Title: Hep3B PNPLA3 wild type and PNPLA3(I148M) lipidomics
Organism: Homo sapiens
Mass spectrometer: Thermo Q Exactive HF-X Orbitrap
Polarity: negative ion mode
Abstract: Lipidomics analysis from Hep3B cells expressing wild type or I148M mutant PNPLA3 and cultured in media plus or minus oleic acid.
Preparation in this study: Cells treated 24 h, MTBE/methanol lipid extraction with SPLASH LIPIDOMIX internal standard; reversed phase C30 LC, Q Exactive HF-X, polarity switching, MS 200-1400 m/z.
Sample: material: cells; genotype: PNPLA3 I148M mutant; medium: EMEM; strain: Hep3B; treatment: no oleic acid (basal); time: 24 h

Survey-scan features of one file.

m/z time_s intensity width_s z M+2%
885.5492 629 5.8e6 10 1 15
838.5609 629 1.0e6 18 1 16
841.5214 629 5.4e5 11 1 23
739.5111 630 1.0e6 14 - -
710.6500 630 9.4e5 17 - -
909.5508 630 9.0e5 10 1 21
753.5428 630 8.1e5 7 1 9
383.3529 631 5.8e5 7 1 -
777.6338 633 2.2e6 14 1 13
709.6467 634 2.0e6 16 - -
750.5056 635 3.6e6 7 1 13
871.5343 635 3.3e6 6 1 15
784.5135 635 2.9e6 10 1 15
897.5498 635 1.4e6 6 1 16
746.4982 635 1.0e6 11 - -
689.5494 637 6.5e5 8 1 -
747.5662 638 9.5e7 10 1 12
808.5118 638 1.8e6 8 1 -
1450.1326 638 1.7e6 8 1 47
740.5470 640 1.6e7 7 1 10
687.5434 640 5.8e6 10 1 -
815.5547 640 2.6e6 11 1 12
814.5599 640 1.3e6 10 - -
739.5418 640 9.2e5 7 - -
580.4945 641 3.8e6 7 1 10
648.4820 641 2.8e6 10 1 7
810.5284 641 1.2e6 9 1 -
1553.1264 642 5.2e5 6 1 51
850.5606 644 2.4e7 9 1 16
918.5479 644 5.9e5 8 1 25
876.5762 646 6.0e6 12 1 15
729.6155 647 5.8e6 16 1 13
745.6106 647 2.4e6 10 - -
659.5135 647 2.0e6 5 1 11
1556.0881 647 5.2e5 6 1 43
782.6380 648 5.0e6 10 1 14
773.5341 648 4.2e6 8 - -
691.5115 648 7.0e5 11 1 -
365.3424 648 6.0e5 5 1 -
733.5030 648 5.5e5 7 1 11
747.5215 648 3.9e5 5 1 -
799.5497 649 5.6e6 7 - -
563.2280 649 4.6e5 7 1 41
759.5191 649 4.5e5 6 - -
750.5295 650 5.3e7 13 1 12
726.5084 650 2.0e6 6 1 12
818.5171 650 1.2e6 11 1 -
1456.0574 650 9.1e5 7 1 39
744.5638 651 6.0e6 5 1 12
248.9601 651 2.9e6 9 - -
690.5079 651 1.6e6 13 - -
698.5578 651 6.1e5 5 - -
761.5330 651 5.1e5 7 - -
713.4964 651 4.7e5 8 - -
699.5614 651 4.6e5 4 - -
762.5081 651 9.6e7 9 1 13
831.4986 651 5.1e5 10 - -
812.5504 652 1.9e6 4 1 -
1468.0368 652 1.0e6 7 1 50
830.4955 654 1.3e6 9 - -
859.5345 654 1.1e6 7 1 -
1526.0222 654 6.8e5 4 1 47
912.5667 654 4.9e5 16 - -
1494.0533 656 2.2e6 7 1 50
1482.0739 656 1.2e6 9 1 45
766.5182 656 6.1e5 10 1 -
773.5816 657 2.7e6 9 1 14
885.5499 658 1.7e6 17 - -
906.5022 658 4.5e5 15 - -
846.5390 658 4.4e5 17 - -
776.5451 658 2.2e8 16 1 13
1520.0691 658 2.1e6 8 1 50
776.1517 658 7.3e5 11 3 -
1508.0897 659 5.8e6 9 1 41
662.4772 659 9.2e5 7 1 -
214.4224 659 5.5e5 15 - -
788.5235 660 5.8e7 9 1 15
844.5322 660 2.8e6 17 1 -
886.5528 660 8.8e5 10 - -
776.1350 660 6.5e5 12 3 -
776.9279 660 6.5e5 12 1 -
1546.0861 660 4.1e5 7 1 -
716.5210 661 6.2e6 26 1 -
776.6112 661 1.1e6 14 - -
782.8871 661 7.2e5 11 - -
770.2796 661 7.1e5 15 - -
856.5127 661 6.3e5 9 - -
776.6532 661 6.0e5 13 - -
776.9597 661 5.9e5 11 2 -
1534.1051 663 2.0e6 13 - -
909.5489 664 4.8e6 6 1 25
1535.1087 665 2.2e6 12 1 -
742.5392 665 1.5e6 11 - -
802.6476 665 4.2e5 8 - -
826.5607 666 8.2e7 10 1 14
1558.1057 666 2.4e6 10 1 67
1584.1208 666 1.2e6 10 1 -
894.5478 666 9.4e5 11 1 -
873.5495 666 5.5e5 14 - -
1608.1194 667 5.9e5 7 1 78
1586.1259 669 5.6e5 12 1 -
756.4786 670 5.0e5 7 1 -
688.4924 671 3.1e7 8 1 10
1420.0374 672 7.4e5 8 1 41
792.5533 672 5.1e5 10 1 -
852.5760 673 2.3e7 14 1 16
861.5498 673 1.1e7 11 1 14
860.5450 673 8.5e5 8 - -
1446.0529 673 6.9e5 10 1 50
787.5505 673 6.3e5 12 - -
1566.0725 675 4.6e5 7 1 56
834.5293 676 2.8e7 8 1 17
840.5527 676 6.0e5 8 1 -
856.5109 676 3.9e5 7 - -
714.5083 677 3.9e7 10 1 -
749.5814 677 3.6e6 10 1 13
1454.0217 677 6.3e5 7 1 47
1520.0687 677 3.9e5 9 1 -
568.4945 678 2.1e6 7 1 9
1470.0524 678 1.2e6 9 1 73
738.8730 678 4.5e5 8 - -
738.5085 678 1.3e8 8 1 12
806.4960 678 1.6e6 7 1 -
1496.0683 678 1.4e6 9 1 59
1478.0219 678 1.2e6 5 1 77
636.4825 678 7.1e5 7 1 -
1546.0823 678 4.8e5 7 1 -
744.3911 678 4.1e5 4 - -
878.5912 679 1.1e6 10 - -
1504.0381 680 1.2e6 6 1 71
214.4198 680 4.7e5 5 - -
899.5656 681 5.4e5 10 - -
913.5728 682 6.5e5 6 - -
802.5607 683 6.6e7 18 1 14
760.5137 683 1.2e7 24 1 13
721.5030 683 3.6e6 7 1 13
1522.0837 683 1.8e6 10 1 53
764.4583 683 6.4e5 10 - -
231.9313 684 2.4e6 7 - -
885.5501 685 2.0e8 5 1 18
764.5238 685 1.4e8 10 1 13
1651.0792 685 2.5e6 5 1 65
1530.0534 685 1.7e6 7 1 40
1643.1110 685 1.5e6 6 1 45
953.5370 685 1.4e6 6 1 19
1772.1051 685 1.2e6 4 1 61
214.4237 685 5.8e5 4 - -
877.9217 685 5.5e5 5 - -
893.2782 685 5.4e5 5 - -
1617.0939 685 5.4e5 7 1 -
1560.1201 685 5.1e5 16 1 70
764.9113 685 4.8e5 9 1 -
770.7206 685 4.1e5 9 - -
221.3871 685 4.0e5 5 - -
221.3936 685 3.9e5 5 - -
747.5187 685 2.1e7 9 1 13
832.5109 685 1.5e6 12 1 -
764.1320 685 4.8e5 12 2 -
1548.1000 686 6.0e5 10 1 -
911.5656 689 2.9e6 12 1 -
870.5479 689 9.3e5 23 1 16
790.5380 690 9.9e6 9 1 13
830.5825 691 4.0e6 16 1 -
786.5293 691 3.3e6 15 1 -
1586.1374 691 4.0e5 10 1 47
714.5083 693 3.3e7 8 1 12
782.4955 693 8.4e5 8 1 -
1472.0681 693 4.0e5 10 1 40
761.5785 694 1.1e6 13 1 13
814.5595 694 4.6e5 12 1 -
1499.0881 694 4.0e5 11 1 -
773.5342 696 2.1e6 15 1 -
809.5148 697 5.7e5 10 - -
740.5242 698 5.0e7 10 1 13
810.5293 698 2.3e7 10 1 15
808.5112 699 1.2e6 10 - -
746.5135 701 3.1e6 7 - -
840.5772 701 6.3e5 15 1 -
726.5084 702 5.1e5 7 1 -
836.5445 703 8.5e6 10 1 15
764.5471 705 8.6e6 10 1 12
772.5291 705 9.8e5 10 - -
797.5355 706 5.8e5 7 1 18
797.6046 707 3.8e7 12 1 12
752.5239 707 2.1e6 11 1 13
873.5499 707 9.3e5 8 1 -
796.5985 709 2.4e6 12 - -
878.5918 709 2.0e6 15 1 19
865.5918 709 1.1e6 12 - -
737.5831 709 8.9e5 10 - -
786.5297 710 4.5e6 11 1 13
896.5635 710 6.6e5 15 1 19
828.5764 711 2.6e7 15 1 -
790.5619 713 2.9e7 14 1 12
852.5762 713 5.6e6 15 1 -
861.5500 713 2.9e6 13 1 14
858.5498 713 8.1e5 12 1 18
1096.7001 713 6.3e5 7 1 -
582.5101 713 4.0e5 7 1 -
854.5913 714 8.7e6 17 - -
